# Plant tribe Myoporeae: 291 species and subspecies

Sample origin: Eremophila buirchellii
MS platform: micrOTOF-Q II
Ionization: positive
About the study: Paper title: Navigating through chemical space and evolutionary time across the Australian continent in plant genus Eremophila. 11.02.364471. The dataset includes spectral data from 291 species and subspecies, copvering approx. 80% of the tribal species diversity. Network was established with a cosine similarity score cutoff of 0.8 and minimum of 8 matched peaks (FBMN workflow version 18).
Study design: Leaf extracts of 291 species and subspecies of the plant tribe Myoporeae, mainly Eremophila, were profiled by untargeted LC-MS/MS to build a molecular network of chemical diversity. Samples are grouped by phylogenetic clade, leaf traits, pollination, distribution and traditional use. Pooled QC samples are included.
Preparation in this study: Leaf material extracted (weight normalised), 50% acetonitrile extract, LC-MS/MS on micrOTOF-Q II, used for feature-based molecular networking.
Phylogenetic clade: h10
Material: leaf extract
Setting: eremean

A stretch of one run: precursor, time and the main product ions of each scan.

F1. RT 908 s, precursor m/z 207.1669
	(123.081,100)
	(95.085,35)
	(83.048,32)
	(81.069,24)
	(105.070,22)
	(69.070,16)
	(133.102,15)
	(107.086,14)
	(147.117,13)
	(151.109,13)
	(119.085,12)
	(91.053,12)
	(67.054,11)
	(93.072,11)

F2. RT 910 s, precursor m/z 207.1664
	(123.081,100)
	(95.086,29)
	(105.070,22)
	(93.069,21)
	(147.117,18)
	(83.049,18)
	(133.100,17)
	(81.070,15)
	(69.070,15)
	(107.086,14)
	(124.085,14)
	(67.054,13)
	(151.111,13)
	(91.054,13)

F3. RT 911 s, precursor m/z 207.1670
	(123.080,100)
	(95.085,35)
	(83.050,29)
	(105.069,24)
	(81.070,20)
	(147.118,17)
	(91.054,16)
	(69.070,14)
	(107.084,13)
	(93.072,11)
	(109.074,10)
	(119.088,10)
	(133.099,9)
	(97.066,9)

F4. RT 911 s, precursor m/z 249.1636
	(95.013,100)
	(83.049,30)
	(147.080,22)
	(121.101,9)
	(119.085,8)
	(96.017,5)
	(93.071,4)
	(91.055,4)
	(129.071,4)
	(81.070,3)
	(84.052,3)
	(85.063,3)
	(79.053,3)
	(148.085,2)

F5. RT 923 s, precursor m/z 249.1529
	(95.013,100)
	(83.048,33)
	(147.081,24)
	(119.086,8)
	(121.100,6)
	(96.016,6)
	(129.068,5)
	(93.070,5)
	(81.070,4)
	(91.053,4)
	(148.085,3)
	(79.055,3)
	(84.053,3)
	(151.074,2)

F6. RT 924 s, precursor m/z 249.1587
	(95.013,100)
	(83.049,35)
	(147.080,25)
	(119.086,6)
	(96.015,5)
	(121.101,5)
	(79.053,5)
	(129.069,5)
	(93.071,3)
	(84.052,3)
	(85.065,3)
	(91.054,2)
	(81.069,2)
	(148.084,2)

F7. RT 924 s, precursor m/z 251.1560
	(95.013,100)
	(83.049,32)
	(147.080,20)
	(96.015,15)
	(119.086,6)
	(121.103,6)
	(148.083,5)
	(85.062,5)
	(93.070,4)
	(129.072,4)
	(79.053,3)
	(81.070,3)
	(91.054,2)
	(81.031,2)

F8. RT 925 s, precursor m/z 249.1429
	(95.013,100)
	(83.049,32)
	(147.080,22)
	(119.084,7)
	(96.016,6)
	(121.101,5)
	(79.054,5)
	(129.070,5)
	(93.070,4)
	(81.071,4)
	(151.077,3)
	(125.059,3)
	(84.052,3)
	(148.089,2)

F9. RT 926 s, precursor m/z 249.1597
	(95.013,100)
	(83.049,30)
	(147.080,22)
	(121.101,5)
	(129.070,5)
	(119.084,5)
	(96.016,5)
	(91.054,4)
	(81.070,3)
	(151.075,3)
	(85.064,2)
	(79.054,2)
	(84.052,2)
	(148.085,2)

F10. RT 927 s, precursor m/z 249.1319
	(95.013,100)
	(83.049,35)
	(147.081,22)
	(119.086,8)
	(121.099,7)
	(93.068,5)
	(129.071,4)
	(81.070,4)
	(79.053,4)
	(96.016,4)
	(91.054,3)
	(85.064,3)
	(125.058,2)
	(148.083,2)

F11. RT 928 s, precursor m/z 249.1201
	(95.012,100)
	(83.049,30)
	(147.081,21)
	(119.086,7)
	(121.103,6)
	(129.070,5)
	(96.016,4)
	(79.053,4)
	(81.070,4)
	(91.055,4)
	(93.072,3)
	(151.075,3)
	(125.059,3)
	(148.082,3)

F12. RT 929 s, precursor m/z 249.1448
	(95.012,100)
	(83.049,30)
	(147.080,22)
	(119.086,8)
	(121.100,6)
	(129.070,6)
	(96.016,6)
	(81.069,4)
	(93.070,4)
	(148.084,3)
	(91.054,3)
	(79.054,3)
	(105.071,3)
	(151.076,3)

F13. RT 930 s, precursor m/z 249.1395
	(95.013,100)
	(83.049,34)
	(147.080,21)
	(119.084,7)
	(121.101,6)
	(79.054,5)
	(96.016,5)
	(129.071,3)
	(81.070,3)
	(91.055,3)
	(93.072,3)
	(148.082,3)
	(105.071,2)
	(97.065,2)

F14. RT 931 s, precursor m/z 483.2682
	(83.049,100)
	(347.197,12)
	(137.133,10)
	(465.253,10)
	(125.061,9)
	(135.112,7)
	(163.107,7)
	(227.100,7)
	(169.094,6)
	(199.102,6)
	(281.153,6)
	(229.081,6)
	(253.090,6)
	(309.143,6)

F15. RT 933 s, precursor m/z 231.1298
	(95.013,100)
	(161.095,20)
	(175.076,19)
	(173.099,15)
	(83.050,13)
	(96.017,13)
	(131.052,9)
	(231.133,9)
	(117.073,8)
	(121.099,8)
	(171.083,8)
	(93.078,7)
	(145.061,7)
	(133.099,7)

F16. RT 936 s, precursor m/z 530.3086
	(83.049,100)
	(163.111,32)
	(181.123,32)
	(125.058,31)
	(135.117,11)
	(81.067,10)
	(193.096,8)
	(495.273,8)
	(121.104,8)
	(179.065,7)
	(421.186,7)
	(477.264,7)
	(341.126,6)
	(328.137,6)

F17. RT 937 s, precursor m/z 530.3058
	(83.049,100)
	(125.059,49)
	(163.112,39)
	(181.124,31)
	(295.130,19)
	(135.117,14)
	(323.130,11)
	(341.228,10)
	(287.135,10)
	(477.247,9)
	(93.071,9)
	(339.153,9)
	(341.136,9)
	(211.100,9)

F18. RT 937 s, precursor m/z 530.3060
	(83.048,100)
	(125.058,43)
	(181.119,31)
	(163.110,29)
	(477.275,18)
	(135.114,14)
	(297.146,10)
	(341.145,10)
	(313.143,8)
	(126.067,8)
	(495.255,8)
	(459.244,7)
	(285.075,7)
	(323.138,7)

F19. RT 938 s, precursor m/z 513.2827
	(83.049,100)
	(125.058,40)
	(163.112,38)
	(135.114,16)
	(323.138,13)
	(84.055,12)
	(181.121,10)
	(249.152,10)
	(297.150,8)
	(182.125,8)
	(341.135,8)
	(93.067,8)
	(109.106,8)
	(231.140,8)

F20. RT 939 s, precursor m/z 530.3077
	(83.049,100)
	(163.114,51)
	(125.060,47)
	(181.123,22)
	(477.270,16)
	(135.121,13)
	(478.272,12)
	(297.154,11)
	(295.131,10)
	(377.200,9)
	(241.087,8)
	(323.123,8)
	(84.055,8)
	(459.256,8)

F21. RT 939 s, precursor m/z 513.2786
	(83.048,100)
	(163.110,37)
	(125.058,24)
	(135.118,21)
	(147.082,11)
	(381.123,9)
	(95.089,7)
	(319.124,7)
	(477.262,7)
	(181.119,7)
	(257.081,7)
	(323.120,7)
	(341.142,6)
	(187.004,6)

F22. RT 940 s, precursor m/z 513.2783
	(83.049,100)
	(125.060,48)
	(163.112,45)
	(135.116,16)
	(181.122,12)
	(313.137,11)
	(323.134,11)
	(95.083,9)
	(297.150,8)
	(213.093,8)
	(81.068,8)
	(193.086,7)
	(147.078,7)
	(448.254,6)

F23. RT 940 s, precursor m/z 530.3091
	(83.048,100)
	(163.111,33)
	(125.062,25)
	(477.264,23)
	(181.121,15)
	(297.148,10)
	(478.280,10)
	(341.129,10)
	(459.250,9)
	(135.116,9)
	(323.126,9)
	(182.125,7)
	(285.084,7)
	(229.087,7)

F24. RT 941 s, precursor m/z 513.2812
	(83.049,100)
	(125.059,54)
	(163.112,47)
	(135.117,38)
	(181.124,23)
	(477.266,19)
	(295.126,15)
	(459.245,15)
	(187.001,14)
	(285.079,14)
	(241.087,12)
	(249.143,12)
	(323.125,12)
	(95.014,12)

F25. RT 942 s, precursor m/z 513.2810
	(83.049,100)
	(125.058,58)
	(163.112,46)
	(181.125,27)
	(135.115,20)
	(477.266,16)
	(341.135,10)
	(459.249,10)
	(297.157,10)
	(323.121,10)
	(241.087,9)
	(257.078,8)
	(295.129,8)
	(213.089,8)

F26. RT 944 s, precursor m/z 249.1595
	(95.013,100)
	(83.048,34)
	(147.081,24)
	(119.087,7)
	(121.103,7)
	(79.055,5)
	(91.054,5)
	(96.015,5)
	(81.070,5)
	(93.070,4)
	(129.069,4)
	(148.084,4)
	(151.074,3)
	(85.066,3)

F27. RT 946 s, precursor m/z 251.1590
	(95.013,100)
	(83.049,31)
	(147.081,22)
	(96.016,9)
	(121.100,8)
	(119.085,8)
	(129.071,5)
	(79.054,5)
	(85.065,5)
	(148.083,5)
	(105.071,4)
	(93.069,4)
	(81.070,4)
	(91.053,4)

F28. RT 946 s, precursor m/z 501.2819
	(83.048,100)
	(163.109,40)
	(181.120,22)
	(81.069,19)
	(125.062,19)
	(217.115,17)
	(135.121,15)
	(84.051,14)
	(145.099,12)
	(179.073,10)
	(249.147,10)
	(151.076,10)
	(201.099,10)
	(465.258,10)

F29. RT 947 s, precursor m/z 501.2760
	(83.048,100)
	(163.112,23)
	(125.059,21)
	(135.114,16)
	(121.099,13)
	(235.134,11)
	(179.076,11)
	(181.121,10)
	(81.072,9)
	(301.141,9)
	(257.148,9)
	(145.099,8)
	(135.078,8)
	(201.090,8)

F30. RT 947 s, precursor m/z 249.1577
	(95.013,100)
	(83.049,28)
	(147.081,23)
	(121.101,6)
	(119.085,6)
	(96.015,6)
	(129.069,4)
	(79.054,4)
	(93.069,4)
	(91.053,3)
	(151.074,3)
	(81.070,3)
	(107.050,2)
	(105.069,2)

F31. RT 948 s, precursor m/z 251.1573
	(95.013,100)
	(83.049,34)
	(147.080,19)
	(96.016,9)
	(85.064,9)
	(121.101,8)
	(119.086,6)
	(148.081,5)
	(129.069,5)
	(93.069,4)
	(91.053,4)
	(79.055,3)
	(84.051,3)
	(125.062,3)

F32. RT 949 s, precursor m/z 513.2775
	(83.049,100)
	(125.058,47)
	(135.118,17)
	(181.123,16)
	(231.128,14)
	(163.109,12)
	(147.076,11)
	(81.074,9)
	(477.262,9)
	(153.122,8)
	(241.083,8)
	(247.133,7)
	(79.051,7)
	(93.072,7)

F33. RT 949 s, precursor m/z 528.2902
	(83.049,100)
	(125.060,36)
	(181.121,27)
	(163.113,22)
	(135.119,18)
	(477.284,17)
	(147.078,14)
	(341.137,14)
	(459.252,12)
	(193.087,10)
	(395.217,8)
	(297.149,8)
	(357.132,8)
	(95.010,7)

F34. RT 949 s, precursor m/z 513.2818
	(83.048,100)
	(125.059,32)
	(163.114,24)
	(181.122,22)
	(421.188,10)
	(95.086,10)
	(121.102,9)
	(341.137,8)
	(135.117,8)
	(241.083,8)
	(249.144,7)
	(313.150,7)
	(356.184,7)
	(263.145,7)

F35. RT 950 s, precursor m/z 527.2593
	(83.050,100)
	(125.060,66)
	(181.122,36)
	(135.119,30)
	(477.260,23)
	(163.111,21)
	(193.083,19)
	(147.076,15)
	(95.012,14)
	(245.112,12)
	(459.266,12)
	(231.137,11)
	(249.146,10)
	(121.102,10)

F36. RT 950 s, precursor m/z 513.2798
	(83.048,100)
	(125.059,40)
	(135.119,28)
	(181.121,22)
	(163.114,16)
	(81.070,9)
	(121.098,8)
	(249.144,8)
	(421.201,8)
	(84.050,8)
	(341.146,7)
	(267.156,7)
	(477.260,7)
	(241.085,7)

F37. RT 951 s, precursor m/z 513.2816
	(83.048,100)
	(125.061,37)
	(135.120,28)
	(181.119,22)
	(163.112,18)
	(249.144,12)
	(341.147,11)
	(230.123,10)
	(147.079,9)
	(393.206,7)
	(313.137,7)
	(295.123,7)
	(297.148,7)
	(377.206,7)

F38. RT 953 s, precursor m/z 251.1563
	(95.013,100)
	(83.049,28)
	(147.080,23)
	(96.017,12)
	(119.087,7)
	(121.101,6)
	(148.084,5)
	(129.069,5)
	(93.067,5)
	(79.054,4)
	(81.069,4)
	(84.053,4)
	(85.065,4)
	(91.054,3)

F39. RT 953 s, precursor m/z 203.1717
	(105.070,100)
	(119.085,54)
	(91.055,45)
	(147.117,44)
	(133.100,37)
	(81.070,28)
	(95.086,23)
	(93.069,21)
	(161.131,19)
	(107.087,18)
	(109.105,15)
	(106.070,14)
	(67.053,13)
	(145.100,12)

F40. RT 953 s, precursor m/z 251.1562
	(95.013,100)
	(83.049,35)
	(147.080,19)
	(96.015,14)
	(119.084,6)
	(129.069,6)
	(79.054,6)
	(121.101,5)
	(93.069,5)
	(81.068,5)
	(85.066,4)
	(148.083,4)
	(91.053,3)
	(84.052,3)

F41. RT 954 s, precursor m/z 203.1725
	(105.070,100)
	(147.117,57)
	(119.085,52)
	(133.100,37)
	(91.055,36)
	(95.085,27)
	(81.070,27)
	(93.070,26)
	(107.086,22)
	(67.054,17)
	(79.054,14)
	(69.069,14)
	(161.131,14)
	(109.101,13)

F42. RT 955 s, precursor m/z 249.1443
	(95.013,100)
	(83.048,33)
	(147.081,24)
	(121.101,8)
	(119.086,7)
	(96.016,5)
	(79.054,5)
	(81.071,5)
	(129.071,4)
	(93.071,3)
	(125.061,3)
	(91.057,3)
	(85.064,2)
	(151.074,2)

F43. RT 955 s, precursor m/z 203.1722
	(105.070,100)
	(119.085,55)
	(147.118,54)
	(91.055,47)
	(133.101,39)
	(93.070,27)
	(95.085,26)
	(67.054,24)
	(81.071,23)
	(79.054,19)
	(145.099,16)
	(107.087,15)
	(109.101,15)
	(161.133,14)

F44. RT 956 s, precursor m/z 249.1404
	(95.013,100)
	(83.049,29)
	(147.080,23)
	(121.102,7)
	(119.086,6)
	(91.054,5)
	(96.016,5)
	(129.070,5)
	(81.069,4)
	(93.069,4)
	(79.055,3)
	(148.087,3)
	(151.076,3)
	(84.052,2)

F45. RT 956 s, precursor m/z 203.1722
	(105.070,100)
	(147.117,51)
	(119.086,47)
	(91.055,46)
	(133.101,43)
	(81.069,30)
	(95.086,27)
	(93.070,23)
	(109.102,20)
	(107.085,19)
	(79.054,19)
	(67.054,19)
	(121.101,13)
	(145.104,12)

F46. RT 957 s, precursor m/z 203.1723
	(105.070,100)
	(147.117,62)
	(119.085,53)
	(91.054,45)
	(133.101,41)
	(95.085,27)
	(93.069,23)
	(79.054,21)
	(81.070,21)
	(107.085,20)
	(67.054,20)
	(109.101,17)
	(121.100,15)
	(161.133,13)

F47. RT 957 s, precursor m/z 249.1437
	(95.013,100)
	(83.049,34)
	(147.080,23)
	(119.085,7)
	(121.101,7)
	(96.016,7)
	(129.070,6)
	(81.070,4)
	(79.053,4)
	(93.070,3)
	(91.055,3)
	(151.076,3)
	(148.085,2)
	(105.067,2)

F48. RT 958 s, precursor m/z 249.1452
	(95.013,100)
	(83.048,32)
	(147.080,22)
	(119.086,7)
	(121.102,6)
	(93.069,5)
	(129.070,5)
	(96.017,5)
	(151.074,4)
	(91.054,4)
	(79.055,3)
	(148.082,2)
	(85.064,2)
	(81.070,2)

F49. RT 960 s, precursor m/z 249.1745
	(95.013,100)
	(83.049,33)
	(147.080,20)
	(119.085,8)
	(121.102,6)
	(129.070,5)
	(93.069,4)
	(81.070,4)
	(91.054,4)
	(96.017,3)
	(85.067,3)
	(125.059,3)
	(84.053,3)
	(79.054,3)

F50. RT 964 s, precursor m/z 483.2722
	(83.049,100)
	(255.061,31)
	(137.131,19)
	(307.136,19)
	(311.128,17)
	(373.169,16)
	(227.076,16)
	(175.002,13)
	(257.089,13)
	(273.071,13)
	(293.120,12)
	(308.136,12)
	(311.175,10)
	(263.134,10)

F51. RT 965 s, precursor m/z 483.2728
	(83.048,100)
	(255.065,46)
	(307.132,30)
	(311.125,27)
	(293.114,25)
	(137.131,23)
	(81.072,11)
	(227.084,10)
	(265.124,10)
	(329.155,9)
	(363.201,9)
	(121.104,9)
	(283.136,8)
	(293.158,8)

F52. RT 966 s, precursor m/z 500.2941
	(83.049,100)
	(311.127,33)
	(137.132,32)
	(255.068,28)
	(293.118,17)
	(307.140,15)
	(273.082,14)
	(257.076,13)
	(329.148,11)
	(363.201,10)
	(391.191,10)
	(121.103,10)
	(392.209,9)
	(347.197,8)

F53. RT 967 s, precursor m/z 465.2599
	(83.048,100)
	(255.064,53)
	(227.072,28)
	(137.132,26)
	(307.132,26)
	(311.125,23)
	(273.077,21)
	(293.114,16)
	(81.068,15)
	(175.006,14)
	(121.099,12)
	(363.194,10)
	(265.121,10)
	(256.066,9)

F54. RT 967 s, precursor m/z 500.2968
	(83.049,100)
	(137.131,41)
	(255.064,29)
	(307.129,27)
	(311.125,24)
	(293.117,20)
	(391.191,19)
	(273.079,14)
	(121.101,13)
	(329.142,13)
	(347.195,12)
	(309.148,11)
	(81.069,10)
	(283.174,10)

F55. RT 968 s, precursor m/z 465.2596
	(83.049,100)
	(255.065,41)
	(137.133,32)
	(227.070,25)
	(311.127,22)
	(307.131,22)
	(293.115,19)
	(81.069,15)
	(265.123,13)
	(329.141,13)
	(273.077,13)
	(345.180,10)
	(175.006,10)
	(312.131,9)

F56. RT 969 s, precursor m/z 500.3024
	(83.049,100)
	(137.130,48)
	(255.066,39)
	(311.125,33)
	(307.129,28)
	(293.119,26)
	(391.188,23)
	(273.073,20)
	(121.099,19)
	(429.249,19)
	(311.173,18)
	(447.245,16)
	(347.205,15)
	(329.134,14)

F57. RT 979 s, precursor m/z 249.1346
	(95.012,100)
	(83.049,33)
	(147.080,26)
	(119.087,6)
	(96.016,6)
	(121.103,6)
	(129.070,5)
	(79.054,5)
	(93.069,5)
	(91.055,4)
	(81.070,4)
	(85.065,3)
	(97.064,2)
	(148.083,2)

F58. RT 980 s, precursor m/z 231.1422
	(95.012,100)
	(121.101,18)
	(83.049,12)
	(96.017,7)
	(163.115,6)
	(157.093,6)
	(81.070,6)
	(121.062,5)
	(135.082,5)
	(107.048,5)

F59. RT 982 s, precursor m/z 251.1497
	(95.013,100)
	(83.049,42)
	(147.081,19)
	(96.017,7)
	(121.100,6)
	(85.065,6)
	(81.071,5)
	(119.086,5)
	(84.052,5)
	(93.069,5)
	(151.073,5)
	(91.056,3)
	(81.034,3)
	(122.104,2)

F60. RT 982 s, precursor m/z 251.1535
	(95.013,100)
	(83.049,33)
	(147.080,20)
	(121.102,8)
	(148.082,7)
	(129.072,6)
	(96.016,6)
	(119.083,6)
	(84.051,6)
	(85.064,5)
	(79.053,4)
	(81.067,4)
	(91.055,3)
	(105.070,3)

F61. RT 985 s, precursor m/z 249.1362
	(95.013,100)
	(83.049,37)
	(147.080,22)
	(121.101,9)
	(119.085,7)
	(96.017,6)
	(81.069,5)
	(93.069,5)
	(129.071,4)
	(79.055,4)
	(85.064,3)
	(151.075,3)
	(125.060,3)
	(91.056,2)

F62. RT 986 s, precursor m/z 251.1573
	(95.013,100)
	(83.049,26)
	(147.080,23)
	(121.101,7)
	(96.016,7)
	(119.086,6)
	(79.054,6)
	(85.065,5)
	(81.069,4)
	(93.072,4)
	(148.084,4)
	(91.053,4)
	(84.057,4)
	(129.071,3)

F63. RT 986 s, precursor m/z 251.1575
	(95.013,100)
	(83.049,31)
	(147.081,22)
	(81.069,7)
	(121.102,6)
	(85.065,6)
	(119.086,6)
	(148.083,5)
	(96.018,5)
	(129.070,4)
	(105.068,4)
	(91.054,4)
	(79.055,3)
	(84.052,3)

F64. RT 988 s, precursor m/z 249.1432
	(95.013,100)
	(83.049,31)
	(147.081,19)
	(121.100,6)
	(119.086,6)
	(96.016,5)
	(129.071,5)
	(81.069,4)
	(79.053,4)
	(105.068,3)
	(91.052,3)
	(151.075,2)
	(93.070,2)
	(148.084,2)

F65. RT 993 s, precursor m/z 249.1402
	(95.013,100)
	(83.049,38)
	(147.079,25)
	(119.085,9)
	(81.070,6)
	(121.103,6)
	(96.017,6)
	(93.070,5)
	(79.054,4)
	(129.070,4)
	(151.073,4)
	(91.055,3)
	(105.071,3)
	(148.084,3)

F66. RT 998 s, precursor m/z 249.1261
	(95.013,100)
	(83.049,41)
	(147.081,26)
	(121.101,7)
	(79.053,6)
	(119.086,6)
	(81.069,5)
	(96.016,5)
	(129.070,5)
	(91.053,4)
	(107.048,4)
	(93.071,3)
	(97.064,3)
	(148.084,3)

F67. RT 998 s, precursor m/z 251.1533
	(95.013,100)
	(83.049,32)
	(147.081,21)
	(96.016,14)
	(119.086,5)
	(85.065,5)
	(81.071,5)
	(129.072,4)
	(121.103,4)
	(84.051,4)
	(105.073,4)
	(151.076,3)
	(79.058,3)
	(148.083,2)

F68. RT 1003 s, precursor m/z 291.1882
	(137.059,100)
	(83.048,24)
	(189.127,21)
	(84.053,9)
	(138.065,9)
	(79.054,9)
	(81.069,7)
	(109.058,7)
	(119.083,7)
	(181.096,6)
	(143.078,6)
	(119.109,6)
	(175.118,6)
	(193.117,6)

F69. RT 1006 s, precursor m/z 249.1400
	(95.012,100)
	(83.049,36)
	(147.080,23)
	(121.101,10)
	(119.086,8)
	(96.017,6)
	(79.054,5)
	(129.072,4)
	(93.069,4)
	(91.055,4)
	(81.069,3)
	(85.065,3)
	(84.052,2)
	(97.065,2)

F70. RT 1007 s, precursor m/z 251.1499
	(95.012,100)
	(83.048,32)
	(147.081,20)
	(96.016,16)
	(121.102,9)
	(119.085,6)
	(79.053,5)
	(81.068,5)
	(85.063,5)
	(129.070,5)
	(148.083,4)
	(84.052,3)
	(97.066,3)
	(151.076,3)

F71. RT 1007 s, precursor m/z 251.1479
	(95.013,100)
	(83.048,41)
	(147.078,29)
	(96.016,14)
	(119.084,8)
	(121.100,7)
	(81.069,6)
	(129.069,6)
	(79.052,5)
	(93.070,5)
	(148.085,5)
	(77.040,3)
	(84.048,3)
	(85.066,3)

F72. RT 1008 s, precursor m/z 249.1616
	(95.013,100)
	(83.048,32)
	(147.080,22)
	(119.085,8)
	(121.100,7)
	(81.068,5)
	(96.016,5)
	(79.052,5)
	(129.070,5)
	(93.071,5)
	(85.064,4)
	(148.082,3)
	(81.032,3)
	(91.055,3)

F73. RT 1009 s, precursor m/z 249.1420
	(95.013,100)
	(83.048,34)
	(147.080,23)
	(121.101,7)
	(119.085,6)
	(96.017,6)
	(91.053,5)
	(93.071,4)
	(129.070,4)
	(79.054,4)
	(81.069,4)
	(151.074,3)
	(148.085,2)
	(125.058,2)

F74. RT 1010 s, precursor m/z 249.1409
	(95.013,100)
	(83.049,36)
	(147.081,23)
	(119.085,9)
	(129.069,7)
	(121.102,5)
	(81.069,5)
	(93.069,5)
	(96.016,5)
	(79.052,3)
	(148.081,3)
	(117.067,3)
	(91.053,2)

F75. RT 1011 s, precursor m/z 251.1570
	(95.013,100)
	(83.049,27)
	(147.079,22)
	(96.016,10)
	(119.086,7)
	(121.103,5)
	(79.055,4)
	(85.065,4)
	(93.069,3)
	(129.068,3)
	(91.055,3)
	(151.078,3)
	(125.059,3)
	(148.085,3)

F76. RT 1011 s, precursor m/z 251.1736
	(95.012,100)
	(83.049,30)
	(147.081,18)
	(96.016,11)
	(121.101,8)
	(119.085,6)
	(93.070,6)
	(81.070,5)
	(85.065,4)
	(148.084,4)
	(79.055,4)
	(105.068,3)
	(129.070,3)
	(109.063,3)

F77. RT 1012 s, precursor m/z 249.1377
	(95.013,100)
	(83.049,31)
	(147.080,20)
	(119.085,6)
	(96.016,5)
	(129.069,5)
	(121.100,4)
	(79.055,4)
	(93.069,4)
	(81.068,4)
	(91.054,3)
	(151.075,3)
	(148.082,2)
	(69.034,2)

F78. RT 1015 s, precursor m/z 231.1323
	(95.014,100)
	(96.016,15)
	(121.097,11)
	(93.068,6)
	(185.158,6)
	(83.086,5)

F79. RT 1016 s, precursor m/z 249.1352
	(95.013,100)
	(83.049,36)
	(147.081,20)
	(121.100,8)
	(129.070,5)
	(119.086,5)
	(96.017,5)
	(81.069,4)
	(93.069,4)
	(91.053,4)
	(148.082,3)
	(105.070,3)
	(79.054,3)
	(84.053,2)

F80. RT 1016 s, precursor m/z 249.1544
	(95.013,100)
	(83.049,42)
	(147.080,25)
	(119.085,8)
	(96.016,8)
	(121.101,7)
	(81.069,6)
	(129.071,5)
	(79.055,4)
	(85.063,4)
	(93.069,4)
	(91.055,3)
	(148.084,3)

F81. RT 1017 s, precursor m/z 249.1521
	(95.013,100)
	(83.049,32)
	(147.080,21)
	(121.103,8)
	(119.086,7)
	(96.017,5)
	(129.069,5)
	(79.054,4)
	(93.071,3)
	(151.076,3)
	(91.054,3)
	(81.070,3)

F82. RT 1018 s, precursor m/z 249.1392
	(95.013,100)
	(83.049,29)
	(147.081,25)
	(119.084,7)
	(121.101,6)
	(79.055,5)
	(96.016,5)
	(93.070,4)
	(81.072,3)
	(129.070,3)
	(148.082,3)
	(84.053,2)
	(91.056,2)
	(85.066,2)

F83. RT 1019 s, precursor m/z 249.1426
	(95.013,100)
	(83.049,36)
	(147.080,22)
	(121.103,7)
	(119.086,5)
	(79.055,4)
	(129.069,4)
	(96.016,4)
	(81.071,4)
	(91.056,4)
	(93.070,4)
	(148.085,3)
	(84.052,3)
	(151.074,3)

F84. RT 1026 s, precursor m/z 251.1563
	(95.012,100)
	(83.049,24)
	(147.081,22)
	(96.017,9)
	(119.084,7)
	(85.064,7)
	(121.101,7)
	(79.053,4)
	(93.070,4)
	(81.069,4)
	(151.079,3)
	(97.062,3)
	(84.053,3)
	(148.085,3)

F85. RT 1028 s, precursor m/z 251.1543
	(95.013,100)
	(83.049,38)
	(147.080,19)
	(96.015,7)
	(85.063,7)
	(121.100,6)
	(148.085,6)
	(119.085,4)
	(81.070,4)
	(129.072,4)
	(79.054,4)
	(105.070,3)
	(91.054,3)
	(122.104,2)

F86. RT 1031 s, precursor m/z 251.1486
	(95.013,100)
	(83.049,40)
	(147.081,17)
	(85.065,9)
	(121.101,9)
	(119.085,7)
	(96.017,7)
	(84.052,7)
	(79.055,6)
	(148.082,6)
	(105.068,5)
	(81.067,5)
	(129.071,4)
	(93.068,4)

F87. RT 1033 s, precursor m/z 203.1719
	(121.100,100)
	(81.068,65)
	(93.068,65)
	(107.086,20)
	(105.067,19)
	(79.053,15)
	(95.088,15)
	(91.053,14)
	(67.052,14)
	(119.084,13)
	(149.129,12)
	(109.101,10)
	(69.069,9)
	(77.035,9)

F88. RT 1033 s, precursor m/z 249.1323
	(95.012,100)
	(83.048,33)
	(147.079,27)
	(119.085,8)
	(121.103,7)
	(129.069,5)
	(96.014,5)
	(79.052,4)
	(91.054,4)
	(81.069,4)
	(148.082,4)
	(125.061,3)
	(85.062,2)
	(93.071,2)

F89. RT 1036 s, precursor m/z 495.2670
	(83.049,100)
	(125.060,29)
	(377.207,14)
	(135.142,9)
	(135.116,8)
	(137.137,8)
	(287.053,8)
	(159.111,8)
	(104.102,7)
	(315.161,7)
	(293.142,7)
	(121.104,7)
	(151.112,7)
	(225.137,6)

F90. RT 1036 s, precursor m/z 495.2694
	(83.051,100)
	(125.057,25)
	(135.119,20)
	(377.203,20)
	(81.066,13)
	(257.141,10)
	(181.119,10)
	(377.254,10)
	(157.101,9)
	(315.195,8)
	(163.123,8)
	(323.157,8)
	(95.084,7)
	(95.019,7)

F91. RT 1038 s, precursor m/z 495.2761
	(83.048,100)
	(125.059,26)
	(377.204,16)
	(135.115,13)
	(104.131,10)
	(137.135,10)
	(279.134,10)
	(257.154,9)
	(126.065,8)
	(107.104,8)
	(147.073,7)
	(479.235,7)
	(94.068,6)
	(378.212,6)
